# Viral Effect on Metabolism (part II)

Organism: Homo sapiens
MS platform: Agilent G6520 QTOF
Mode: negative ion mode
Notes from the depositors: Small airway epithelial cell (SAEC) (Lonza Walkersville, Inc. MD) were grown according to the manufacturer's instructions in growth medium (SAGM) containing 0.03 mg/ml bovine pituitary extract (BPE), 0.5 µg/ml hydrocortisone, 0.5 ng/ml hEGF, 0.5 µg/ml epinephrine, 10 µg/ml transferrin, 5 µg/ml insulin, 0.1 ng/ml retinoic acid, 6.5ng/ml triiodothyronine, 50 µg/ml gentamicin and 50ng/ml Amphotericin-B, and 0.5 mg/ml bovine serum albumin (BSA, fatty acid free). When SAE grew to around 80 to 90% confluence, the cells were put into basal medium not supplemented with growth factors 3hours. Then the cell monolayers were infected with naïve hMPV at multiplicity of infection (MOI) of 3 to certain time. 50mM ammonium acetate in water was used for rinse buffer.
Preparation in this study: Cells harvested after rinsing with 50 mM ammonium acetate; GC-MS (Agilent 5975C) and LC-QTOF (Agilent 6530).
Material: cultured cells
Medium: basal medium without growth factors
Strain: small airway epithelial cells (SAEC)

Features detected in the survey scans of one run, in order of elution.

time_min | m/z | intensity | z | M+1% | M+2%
1.68 | 223.028 | 3.1e3 | - | - | -
1.68 | 486.896 | 1.9e3 | - | - | -
1.68 | 388.815 | 1.3e3 | - | - | -
1.70 | 842.584 | 3.0e3 | - | - | -
1.70 | 802.588 | 1.9e3 | - | - | -
1.70 | 830.608 | 1.4e3 | - | - | -
1.70 | 354.853 | 1.3e3 | - | - | -
1.73 | 462.277 | 3.1e3 | - | - | -
1.73 | 738.495 | 2.4e3 | - | - | -
1.73 | 783.451 | 2.2e3 | - | - | -
1.73 | 757.442 | 2.2e3 | - | - | -
1.73 | 588.336 | 1.6e3 | - | - | -
1.73 | 428.264 | 1.5e3 | - | - | -
1.73 | 795.445 | 1.4e3 | - | - | -
1.73 | 756.545 | 1.4e3 | - | - | -
1.73 | 777.437 | 1.3e3 | - | - | -
1.73 | 798.495 | 1.3e3 | - | - | -
1.73 | 442.271 | 1.3e3 | - | - | -
1.75 | 564.342 | 3.4e3 | - | - | -
1.75 | 781.472 | 3.4e3 | - | - | -
1.75 | 502.261 | 3.1e3 | - | - | -
1.75 | 446.274 | 3.1e3 | - | - | -
1.75 | 474.273 | 2.8e3 | - | - | -
1.75 | 590.353 | 2.8e3 | - | - | -
1.75 | 565.331 | 2.5e3 | - | - | -
1.75 | 698.544 | 2.5e3 | - | - | -
1.75 | 773.466 | 2.5e3 | - | - | -
1.75 | 263.104 | 2.5e3 | - | - | -
1.75 | 621.359 | 2.3e3 | - | - | -
1.75 | 361.192 | 2.1e3 | - | - | -
1.75 | 629.365 | 1.9e3 | 1 | 55 | -
1.75 | 492.294 | 1.5e3 | - | - | -
1.75 | 758.434 | 1.5e3 | - | - | -
1.75 | 781.566 | 1.5e3 | - | - | -
1.75 | 409.201 | 1.5e3 | - | - | -
1.75 | 799.487 | 1.4e3 | - | - | -
1.75 | 626.375 | 1.4e3 | - | - | -
1.75 | 809.450 | 1.4e3 | - | - | -
1.75 | 521.300 | 1.3e3 | - | - | -
1.75 | 606.345 | 1.2e3 | - | - | -
1.75 | 195.049 | 1.2e3 | - | - | -
1.75 | 452.246 | 1.2e3 | - | - | -
1.76 | 391.243 | 3.8e3 | - | - | -
1.76 | 625.392 | 2.6e3 | - | - | -
1.76 | 262.076 | 2.5e3 | - | - | -
1.76 | 647.369 | 2.4e3 | - | - | -
1.76 | 444.256 | 2.3e3 | - | - | -
1.76 | 495.284 | 2.3e3 | - | - | -
1.76 | 735.531 | 2.2e3 | - | - | -
1.76 | 623.369 | 2.2e3 | - | - | -
1.76 | 271.022 | 2.1e3 | - | - | -
1.76 | 491.291 | 2.0e3 | - | - | -
1.76 | 610.356 | 2.0e3 | - | - | -
1.76 | 420.248 | 1.9e3 | - | - | -
1.76 | 775.438 | 1.8e3 | - | - | -
1.76 | 539.313 | 1.7e3 | - | - | -
1.76 | 566.320 | 1.6e3 | - | - | -
1.76 | 397.144 | 1.6e3 | - | - | -
1.76 | 458.269 | 1.5e3 | - | - | -
1.76 | 584.343 | 1.5e3 | - | - | -
1.76 | 366.143 | 1.5e3 | - | - | -
1.76 | 611.347 | 1.4e3 | - | - | -
1.76 | 679.378 | 1.4e3 | - | - | -
1.76 | 375.196 | 1.4e3 | - | - | -
1.76 | 906.583 | 1.3e3 | - | - | -
1.76 | 604.341 | 1.2e3 | - | - | -
1.76 | 454.246 | 1.2e3 | - | - | -
1.78 | 174.060 | 3.6e3 | - | - | -
1.78 | 517.288 | 3.5e3 | - | - | -
1.78 | 334.144 | 3.3e3 | - | - | -
1.78 | 274.055 | 3.3e3 | - | - | -
1.78 | 661.374 | 3.3e3 | 1 | 57 | -
1.78 | 365.111 | 3.1e3 | - | - | -
1.78 | 592.333 | 3.1e3 | 1 | 58 | -
1.78 | 529.292 | 3.1e3 | - | - | -
1.78 | 318.148 | 2.8e3 | - | - | -
1.78 | 261.129 | 2.6e3 | - | - | -
1.78 | 345.092 | 2.6e3 | - | - | -
1.78 | 583.350 | 2.6e3 | - | - | -
1.78 | 490.300 | 2.3e3 | - | - | -
1.78 | 388.136 | 2.3e3 | - | - | -
1.78 | 430.249 | 2.3e3 | - | - | -
1.78 | 180.995 | 2.2e3 | - | - | -
1.78 | 530.297 | 2.1e3 | - | - | -
1.78 | 289.120 | 2.0e3 | - | - | -
1.78 | 457.282 | 2.0e3 | - | - | -
1.78 | 556.324 | 2.0e3 | - | - | -
1.78 | 545.298 | 2.0e3 | - | - | -
1.78 | 289.074 | 2.0e3 | - | - | -
1.78 | 419.247 | 1.9e3 | - | - | -
1.78 | 383.121 | 1.8e3 | - | - | -
1.78 | 450.302 | 1.8e3 | - | - | -
1.78 | 369.105 | 1.7e3 | - | - | -
1.78 | 649.356 | 1.6e3 | - | - | -
1.78 | 557.318 | 1.6e3 | - | - | -
1.78 | 498.267 | 1.6e3 | - | - | -
1.78 | 469.266 | 1.6e3 | - | - | -
1.78 | 456.255 | 1.5e3 | - | - | -
1.78 | 548.291 | 1.5e3 | - | - | -
1.78 | 541.292 | 1.4e3 | - | - | -
1.78 | 485.275 | 1.4e3 | - | - | -
1.78 | 276.049 | 1.4e3 | - | - | -
1.78 | 544.301 | 1.4e3 | - | - | -
1.78 | 549.299 | 1.3e3 | - | - | -
1.78 | 197.000 | 1.3e3 | - | - | -
1.78 | 533.288 | 1.3e3 | - | - | -
1.78 | 627.364 | 1.3e3 | - | - | -
1.78 | 668.421 | 1.2e3 | - | - | -
1.78 | 443.263 | 1.2e3 | - | - | -
1.80 | 663.349 | 3.7e3 | 1 | 51 | -
1.80 | 513.292 | 3.1e3 | - | - | -
1.80 | 325.024 | 3.0e3 | - | - | -
1.80 | 488.278 | 2.7e3 | - | - | -
1.80 | 486.255 | 2.5e3 | - | - | -
1.80 | 404.234 | 2.5e3 | - | - | -
1.80 | 574.311 | 2.4e3 | - | - | -
1.80 | 497.279 | 2.3e3 | - | - | -
1.80 | 61.990 | 2.2e3 | - | - | -
1.80 | 494.292 | 2.2e3 | - | - | -
1.80 | 563.353 | 2.0e3 | - | - | -
1.80 | 543.307 | 1.9e3 | - | - | -
1.80 | 505.287 | 1.8e3 | - | - | -
1.80 | 689.372 | 1.7e3 | - | - | -
1.80 | 691.359 | 1.6e3 | - | - | -
1.80 | 540.313 | 1.5e3 | - | - | -
1.80 | 600.371 | 1.5e3 | - | - | -
1.80 | 350.110 | 1.2e3 | - | - | -
1.80 | 558.315 | 1.2e3 | - | - | -
1.80 | 532.311 | 1.2e3 | - | - | -
1.81 | 515.290 | 3.4e3 | - | - | -
1.81 | 460.298 | 3.2e3 | - | - | -
1.81 | 503.279 | 3.2e3 | - | - | -
1.81 | 304.171 | 3.1e3 | - | - | -
1.81 | 347.213 | 2.6e3 | - | - | -
1.81 | 531.289 | 2.5e3 | - | - | -
1.81 | 514.299 | 2.4e3 | - | - | -
1.81 | 471.270 | 2.2e3 | - | - | -
1.81 | 339.033 | 2.1e3 | - | - | -
1.81 | 500.267 | 2.0e3 | - | - | -
1.81 | 230.986 | 2.0e3 | - | - | -
1.81 | 499.291 | 1.8e3 | - | - | -
1.81 | 502.343 | 1.6e3 | - | - | -
1.81 | 234.053 | 1.5e3 | - | - | -
1.81 | 232.924 | 1.3e3 | - | - | -
1.81 | 527.283 | 1.3e3 | - | - | -
1.83 | 406.249 | 2.0e3 | - | - | -
1.83 | 318.261 | 1.5e3 | - | - | -
1.83 | 297.205 | 1.2e3 | - | - | -
1.85 | 121.030 | 3.7e3 | - | - | -
1.85 | 204.914 | 2.6e3 | - | - | -
1.85 | 603.347 | 1.8e3 | - | - | -
1.85 | 570.470 | 1.6e3 | - | - | -
1.85 | 134.974 | 1.3e3 | - | - | -
1.85 | 494.969 | 1.2e3 | - | - | -
1.85 | 359.201 | 1.2e3 | - | - | -
1.86 | 176.984 | 3.4e3 | - | - | -
1.86 | 138.942 | 2.6e3 | - | - | -
1.86 | 730.525 | 1.5e3 | - | - | -
1.86 | 693.444 | 1.3e3 | - | - | -
1.88 | 513.297 | 1.5e3 | - | - | -
1.88 | 276.220 | 1.2e3 | - | - | -
1.88 | 645.432 | 1.2e3 | - | - | -
1.88 | 854.562 | 1.2e3 | - | - | -
1.90 | 848.601 | 3.0e3 | 1 | 41 | -
1.90 | 445.289 | 2.5e3 | - | - | -
1.90 | 508.471 | 2.1e3 | - | - | -
1.90 | 584.878 | 1.5e3 | - | - | -
1.91 | 609.350 | 3.8e3 | - | - | -
1.91 | 599.378 | 3.6e3 | 1 | 44 | -
1.91 | 511.318 | 3.0e3 | 1 | 39 | -
1.91 | 488.288 | 1.6e3 | - | - | -
1.91 | 431.269 | 1.5e3 | - | - | -
1.91 | 309.254 | 1.5e3 | - | - | -
1.91 | 510.486 | 1.3e3 | - | - | -
1.93 | 736.522 | 2.8e3 | - | - | -
1.93 | 450.313 | 2.6e3 | - | - | -
1.93 | 419.262 | 2.1e3 | - | - | -
1.93 | 815.560 | 1.8e3 | - | - | -
1.93 | 322.898 | 1.8e3 | - | - | -
1.93 | 625.500 | 1.7e3 | - | - | -
1.93 | 287.225 | 1.7e3 | - | - | -
1.93 | 739.494 | 1.5e3 | - | - | -
1.93 | 554.341 | 1.3e3 | - | - | -
1.95 | 449.339 | 3.7e3 | - | - | -
1.95 | 284.925 | 3.6e3 | - | - | -
1.95 | 391.250 | 2.5e3 | - | - | -
1.95 | 242.177 | 2.4e3 | - | - | -
1.95 | 594.509 | 2.1e3 | - | - | -
1.95 | 477.330 | 1.9e3 | - | - | -
1.95 | 537.340 | 1.9e3 | - | - | -
1.95 | 462.285 | 1.9e3 | - | - | -
1.95 | 695.316 | 1.8e3 | - | - | -
1.95 | 582.885 | 1.8e3 | - | - | -
1.95 | 522.873 | 1.8e3 | - | - | -
1.95 | 538.333 | 1.7e3 | - | - | -
1.95 | 364.235 | 1.6e3 | - | - | -
1.95 | 309.257 | 1.5e3 | - | - | -
1.95 | 369.273 | 1.4e3 | - | - | -
1.95 | 580.896 | 1.4e3 | - | - | -
1.95 | 784.552 | 1.3e3 | - | - | -
1.95 | 273.240 | 1.3e3 | - | - | -
1.95 | 775.555 | 1.2e3 | - | - | -
1.96 | 365.228 | 3.2e3 | - | - | -
1.96 | 822.577 | 2.7e3 | - | - | -
1.96 | 644.597 | 2.4e3 | - | - | -
1.96 | 735.537 | 1.9e3 | - | - | -
1.96 | 704.616 | 1.8e3 | - | - | -
1.96 | 565.323 | 1.8e3 | - | - | -
1.96 | 392.248 | 1.3e3 | - | - | -
1.96 | 282.252 | 1.2e3 | - | - | -
1.96 | 504.316 | 1.2e3 | - | - | -
1.96 | 768.530 | 1.2e3 | - | - | -
1.98 | 297.047 | 3.6e3 | 1 | 30 | -
1.98 | 814.559 | 3.4e3 | - | - | -
1.98 | 389.322 | 3.4e3 | - | - | -
1.98 | 91.023 | 3.2e3 | - | - | -
1.98 | 759.565 | 2.9e3 | - | - | -
1.98 | 708.644 | 2.5e3 | 1 | 46 | -
1.98 | 624.409 | 2.2e3 | - | - | -
1.98 | 738.507 | 2.2e3 | 1 | 51 | 69
1.98 | 401.325 | 2.1e3 | - | - | -
1.98 | 737.525 | 2.0e3 | - | - | -
1.98 | 433.870 | 2.0e3 | - | - | -
1.98 | 653.530 | 1.7e3 | - | - | -
1.98 | 343.320 | 1.6e3 | - | - | -
1.98 | 680.583 | 1.6e3 | - | - | -
1.98 | 782.562 | 1.4e3 | - | - | -
1.98 | 645.448 | 1.4e3 | - | - | -
1.98 | 768.520 | 1.4e3 | - | - | -
1.98 | 781.559 | 1.4e3 | - | - | -
1.98 | 871.669 | 1.3e3 | - | - | -
1.98 | 618.475 | 1.2e3 | - | - | -
1.98 | 854.573 | 1.2e3 | - | - | -
2.00 | 534.487 | 3.7e3 | 1 | 39 | -
2.00 | 750.552 | 2.5e3 | 1 | 48 | -
2.00 | 828.590 | 2.0e3 | 1 | 62 | -
2.00 | 774.553 | 2.0e3 | - | - | -
2.00 | 725.508 | 1.7e3 | - | - | -
2.00 | 760.554 | 1.7e3 | - | - | -
2.00 | 716.531 | 1.6e3 | 1 | 55 | -
2.00 | 375.308 | 1.5e3 | - | - | -
2.00 | 733.542 | 1.5e3 | - | - | -
2.00 | 418.260 | 1.5e3 | - | - | -
2.00 | 748.544 | 1.4e3 | - | - | -
2.00 | 728.526 | 1.3e3 | - | - | -
2.00 | 826.541 | 1.3e3 | - | - | -
2.01 | 616.469 | 3.2e3 | - | - | -
2.01 | 699.514 | 3.0e3 | - | - | -
2.01 | 671.463 | 3.0e3 | 1 | 60 | -
2.01 | 832.588 | 2.6e3 | 1 | 48 | 104
2.01 | 758.567 | 2.6e3 | - | - | -
2.01 | 730.533 | 2.0e3 | - | - | -
2.01 | 808.606 | 1.6e3 | - | - | -
2.01 | 570.477 | 1.6e3 | - | - | -
2.01 | 870.618 | 1.6e3 | - | - | -
2.01 | 643.432 | 1.4e3 | - | - | -
2.01 | 872.640 | 1.4e3 | - | - | -
2.01 | 669.445 | 1.3e3 | - | - | -
2.01 | 840.574 | 1.2e3 | - | - | -
2.01 | 732.510 | 1.2e3 | - | - | -
2.03 | 648.627 | 3.7e3 | 1 | 48 | -
2.03 | 239.237 | 3.2e3 | - | - | -
2.03 | 341.304 | 2.7e3 | - | - | -
2.03 | 682.589 | 2.6e3 | 1 | 63 | -
2.03 | 520.875 | 2.2e3 | - | - | -
2.03 | 489.889 | 2.0e3 | - | - | -
2.03 | 752.539 | 1.9e3 | - | - | -
2.03 | 620.595 | 1.9e3 | - | - | -
2.03 | 700.533 | 1.8e3 | - | - | -
2.03 | 651.514 | 1.8e3 | 1 | 55 | -
2.03 | 283.028 | 1.5e3 | - | - | -
2.03 | 831.614 | 1.4e3 | - | - | -
2.03 | 784.566 | 1.3e3 | - | - | -
2.03 | 618.578 | 1.3e3 | - | - | -
2.03 | 744.559 | 1.3e3 | - | - | -
2.03 | 687.537 | 1.2e3 | - | - | -
2.05 | 75.009 | 3.3e3 | - | - | -
2.05 | 502.892 | 3.0e3 | - | - | -
2.05 | 341.110 | 3.0e3 | - | - | -
2.05 | 373.292 | 2.7e3 | 1 | 35 | -
2.05 | 508.883 | 2.3e3 | - | - | -
2.05 | 489.894 | 2.0e3 | - | - | -
2.05 | 388.816 | 1.6e3 | - | - | -
2.05 | 860.603 | 1.6e3 | - | - | -
2.05 | 495.140 | 1.3e3 | - | - | -
2.05 | 524.870 | 1.2e3 | - | - | -
2.06 | 679.548 | 1.2e3 | - | - | -
2.08 | 233.189 | 2.5e3 | - | - | -
2.08 | 679.556 | 1.4e3 | - | - | -
2.10 | 329.164 | 1.7e3 | - | - | -
2.10 | 475.307 | 1.3e3 | - | - | -
2.11 | 133.065 | 3.0e3 | - | - | -
2.11 | 265.142 | 2.3e3 | - | - | -
2.11 | 221.161 | 2.1e3 | - | - | -
2.11 | 337.327 | 1.6e3 | - | - | -
2.11 | 388.814 | 1.6e3 | - | - | -
2.11 | 171.102 | 1.2e3 | - | - | -
2.13 | 366.109 | 3.2e3 | - | - | -
2.13 | 473.219 | 3.1e3 | - | - | -
2.13 | 299.116 | 2.0e3 | - | - | -
2.13 | 201.033 | 1.3e3 | - | - | -
2.15 | 123.012 | 3.5e3 | - | - | -
2.15 | 148.041 | 2.4e3 | - | - | -
2.15 | 247.170 | 2.3e3 | - | - | -
2.16 | 446.195 | 2.1e3 | - | - | -
2.16 | 286.104 | 1.5e3 | - | - | -
2.18 | 352.856 | 1.6e3 | - | - | -
2.18 | 267.091 | 1.4e3 | - | - | -
2.20 | 211.067 | 1.3e3 | - | - | -
2.21 | 212.074 | 2.1e3 | - | - | -
2.21 | 144.046 | 1.6e3 | - | - | -
2.21 | 152.038 | 1.3e3 | - | - | -
2.23 | 386.817 | 1.8e3 | - | - | -
2.25 | 683.593 | 1.4e3 | - | - | -
2.25 | 116.072 | 1.3e3 | - | - | -
2.26 | 828.575 | 3.1e3 | 1 | 52 | -
2.26 | 399.114 | 2.5e3 | - | - | -
2.26 | 726.524 | 1.9e3 | 1 | 62 | -
2.26 | 789.562 | 1.6e3 | - | - | -
2.26 | 800.544 | 1.5e3 | - | - | -
2.26 | 271.030 | 1.4e3 | - | - | -
2.28 | 831.596 | 3.3e3 | - | - | -
2.28 | 216.037 | 3.1e3 | - | - | -
2.28 | 684.599 | 3.0e3 | 1 | 53 | 42
2.28 | 253.021 | 2.8e3 | - | - | -
2.28 | 341.108 | 2.7e3 | - | - | -
2.28 | 297.152 | 2.4e3 | 1 | 31 | -
2.28 | 777.562 | 2.3e3 | - | - | -
2.28 | 261.060 | 2.2e3 | - | - | -
2.28 | 773.579 | 2.1e3 | - | - | -
2.28 | 291.103 | 1.5e3 | - | - | -
2.28 | 195.035 | 1.3e3 | - | - | -
2.28 | 855.570 | 1.2e3 | - | - | -
2.28 | 138.022 | 1.2e3 | - | - | -
2.28 | 932.597 | 1.2e3 | 1 | 63 | -
2.30 | 337.234 | 2.4e3 | - | - | -
2.30 | 856.603 | 2.2e3 | - | - | -
2.30 | 168.965 | 2.2e3 | - | - | -
2.30 | 181.070 | 2.0e3 | - | - | -
2.30 | 321.211 | 2.0e3 | - | - | -
2.30 | 225.057 | 1.8e3 | - | - | -
2.30 | 220.066 | 1.6e3 | - | - | -
2.30 | 906.588 | 1.4e3 | 1 | 63 | -
2.30 | 180.995 | 1.3e3 | - | - | -
2.30 | 695.462 | 1.2e3 | - | - | -
2.30 | 934.617 | 1.2e3 | 1 | 73 | -
2.30 | 417.153 | 1.2e3 | - | - | -
2.31 | 207.012 | 3.6e3 | - | - | -
2.31 | 202.053 | 2.1e3 | - | - | -
2.31 | 174.957 | 1.9e3 | - | - | -
2.31 | 365.262 | 1.5e3 | - | - | -
2.31 | 156.947 | 1.4e3 | - | - | -
2.31 | 605.997 | 1.4e3 | - | - | -
2.33 | 173.957 | 2.1e3 | - | - | -
2.33 | 116.959 | 1.8e3 | - | - | -
2.33 | 145.058 | 1.8e3 | - | - | -
2.33 | 128.035 | 1.7e3 | - | - | -
2.33 | 155.946 | 1.6e3 | - | - | -
2.33 | 257.238 | 1.4e3 | - | - | -
2.33 | 351.094 | 1.2e3 | - | - | -
2.33 | 117.000 | 1.2e3 | - | - | -
2.35 | 269.246 | 2.6e3 | - | - | -
2.35 | 339.200 | 2.4e3 | 1 | 29 | -
2.35 | 183.008 | 1.5e3 | - | - | -
2.35 | 185.154 | 1.4e3 | - | - | -
2.35 | 279.231 | 1.4e3 | - | - | -
2.35 | 132.998 | 1.4e3 | - | - | -
2.35 | 282.252 | 1.3e3 | - | - | -
2.36 | 882.997 | 2.9e3 | 1 | 28 | -
2.36 | 715.972 | 2.9e3 | 1 | 22 | -
2.36 | 803.566 | 2.8e3 | - | - | -
2.36 | 867.002 | 2.5e3 | - | - | -
2.36 | 137.027 | 2.5e3 | - | - | -
2.36 | 115.076 | 2.1e3 | - | - | -
2.36 | 1015.986 | 1.6e3 | 1 | 43 | -
2.36 | 254.221 | 1.5e3 | - | - | -
2.36 | 267.231 | 1.4e3 | - | - | -
2.36 | 112.986 | 1.4e3 | - | - | -
2.36 | 231.000 | 1.3e3 | - | - | -
2.36 | 691.974 | 1.3e3 | - | - | -
2.36 | 860.607 | 1.2e3 | - | - | -
2.36 | 367.355 | 1.2e3 | - | - | -
2.38 | 756.552 | 3.8e3 | - | - | -
2.38 | 730.539 | 3.7e3 | 1 | 54 | -
2.38 | 849.607 | 3.7e3 | 1 | 37 | -
2.38 | 823.578 | 2.7e3 | - | - | -
2.38 | 854.565 | 2.6e3 | - | - | -
2.38 | 645.451 | 2.5e3 | 1 | 49 | -
2.38 | 834.600 | 2.1e3 | 1 | 63 | -
2.38 | 657.486 | 2.0e3 | - | - | -
2.38 | 685.514 | 1.9e3 | - | - | -
2.38 | 727.993 | 1.6e3 | - | - | -
2.38 | 866.006 | 1.6e3 | - | - | -
2.38 | 659.499 | 1.6e3 | - | - | -
2.38 | 880.578 | 1.5e3 | - | - | -
2.38 | 755.539 | 1.4e3 | - | - | -
2.38 | 1008.028 | 1.3e3 | - | - | -
2.38 | 211.133 | 1.2e3 | - | - | -
2.38 | 1010.026 | 1.2e3 | - | - | -
2.38 | 812.550 | 1.2e3 | - | - | -
